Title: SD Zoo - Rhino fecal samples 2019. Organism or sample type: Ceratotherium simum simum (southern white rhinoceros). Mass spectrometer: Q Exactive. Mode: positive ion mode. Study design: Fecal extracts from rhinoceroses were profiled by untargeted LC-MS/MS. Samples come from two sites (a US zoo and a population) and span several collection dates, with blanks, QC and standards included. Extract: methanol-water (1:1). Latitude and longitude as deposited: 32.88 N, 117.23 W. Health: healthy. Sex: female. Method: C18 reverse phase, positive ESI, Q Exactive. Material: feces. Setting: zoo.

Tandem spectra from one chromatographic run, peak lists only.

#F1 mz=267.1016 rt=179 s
strong (>30%): 107.0491 225.0910 249.0902 267.0988
medium (5-30%): 131.0489 145.0648 173.0593 179.0852 197.0959 207.0797 209.0797 221.0967 239.1065 250.0926

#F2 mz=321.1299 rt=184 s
strong (>30%): 321.1309
medium (5-30%): 67.0332 125.1319 215.2506 261.1235 303.1332 311.3220
weak (<5%): 55.0478

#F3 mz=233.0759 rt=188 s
strong (>30%): 233.0763
medium (5-30%): 58.9187 80.9514 81.0698 91.8685 162.0500 212.1282 215.0647 215.1439

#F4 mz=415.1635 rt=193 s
strong (>30%): 227.0587 245.0695 263.0801
medium (5-30%): 415.1636
weak (<5%): 189.0432 246.0730 264.0830

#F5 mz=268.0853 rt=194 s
strong (>30%): 227.0588 245.0696 263.0799
medium (5-30%): 107.0491 171.0325 189.0429 209.0484 221.0951 249.0902
weak (<5%): 121.0286 123.0433 145.0647 246.0741 264.0821

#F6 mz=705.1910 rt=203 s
strong (>30%): 375.0813
medium (5-30%): 331.0917 355.0748 376.0846
weak (<5%): 267.1012 295.0952 339.0619 646.9374

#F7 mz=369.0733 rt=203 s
strong (>30%): 249.0433 325.0748 343.0851
medium (5-30%): 209.0789 231.0336 236.0342 237.0433 267.0537 299.0944 307.0655 317.1061 326.0783 344.0882 361.0952

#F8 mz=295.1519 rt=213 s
strong (>30%): 249.0905 267.1010 295.1522
medium (5-30%): 119.0860 123.0418 221.0962 225.0900 235.1306 237.1082 251.0720 253.0866 268.1043 276.1213 277.0854

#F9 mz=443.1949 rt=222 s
strong (>30%): 241.0748 259.0852 277.0957
medium (5-30%): 443.1952
weak (<5%): 95.9877 160.0973

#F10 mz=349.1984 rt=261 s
strong (>30%): 349.1985
medium (5-30%): 130.0651 331.1890
weak (<5%): 84.0956 284.0150

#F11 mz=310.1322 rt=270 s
strong (>30%): 269.1057 287.1163 305.1268
medium (5-30%): 213.0796 231.0898 239.0949 251.0950 257.1067 288.1190 306.1303
weak (<5%): 69.0701 81.0699 270.1092

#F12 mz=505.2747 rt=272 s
strong (>30%): 55.0548 101.0594 275.1220 368.2590 386.2689 387.2727 404.2787
medium (5-30%): 402.8985 406.3903

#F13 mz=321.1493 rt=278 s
strong (>30%): 290.1486 321.1493
medium (5-30%): 258.1587
weak (<5%): 85.9798 259.1658 291.1517

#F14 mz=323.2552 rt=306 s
strong (>30%): 323.2553
medium (5-30%): 177.8769 232.0599 256.1652

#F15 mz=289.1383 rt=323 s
strong (>30%): 90.9766 289.1384
medium (5-30%): 124.0865 220.9350
weak (<5%): 255.7999

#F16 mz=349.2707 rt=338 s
strong (>30%): 349.2713
medium (5-30%): 72.0524 205.8619 225.0811 255.1485 293.2090

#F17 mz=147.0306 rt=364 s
strong (>30%): 124.0148
medium (5-30%): 122.0192 123.9644 142.0253
weak (<5%): 97.0076 119.0853 147.0306

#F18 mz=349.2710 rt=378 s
strong (>30%): 349.2708
weak (<5%): 67.8850

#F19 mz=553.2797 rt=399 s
strong (>30%): 553.2819
medium (5-30%): 77.9142 154.0273 212.7776 356.9567 435.9396 523.2702

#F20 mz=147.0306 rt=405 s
strong (>30%): 124.0148
medium (5-30%): 122.0192 123.9643 142.0256
weak (<5%): 64.9276 97.0076 105.0696 105.9538 119.0855 130.0287 147.0307

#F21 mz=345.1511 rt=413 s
strong (>30%): 60.0450 63.9326 106.0496 123.0412 197.0791 225.7448
medium (5-30%): 54.0644

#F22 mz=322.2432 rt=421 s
strong (>30%): 322.2436
medium (5-30%): 95.0859 209.0782 235.1300 265.1045

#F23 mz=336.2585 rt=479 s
strong (>30%): 64.9777 336.2588
medium (5-30%): 52.0026 86.0075 156.0028 287.0216

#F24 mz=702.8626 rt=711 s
strong (>30%): 90.9766 158.9639 226.9514
medium (5-30%): 362.9258
weak (<5%): 77.0728 86.1097 294.9382 464.8187 639.2552

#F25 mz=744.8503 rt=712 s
strong (>30%): 64.9777 200.9520
medium (5-30%): 90.9764 91.8700 98.8938 336.9268 345.2328 625.1384
weak (<5%): 50.9028 91.0726 273.7376

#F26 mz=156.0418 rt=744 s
strong (>30%): 72.9373 113.9636 131.9742 156.0419
medium (5-30%): 73.9377 74.0966 74.9377 90.9477 114.9647 115.9645 130.0628
weak (<5%): 108.9578 132.9756 133.9750
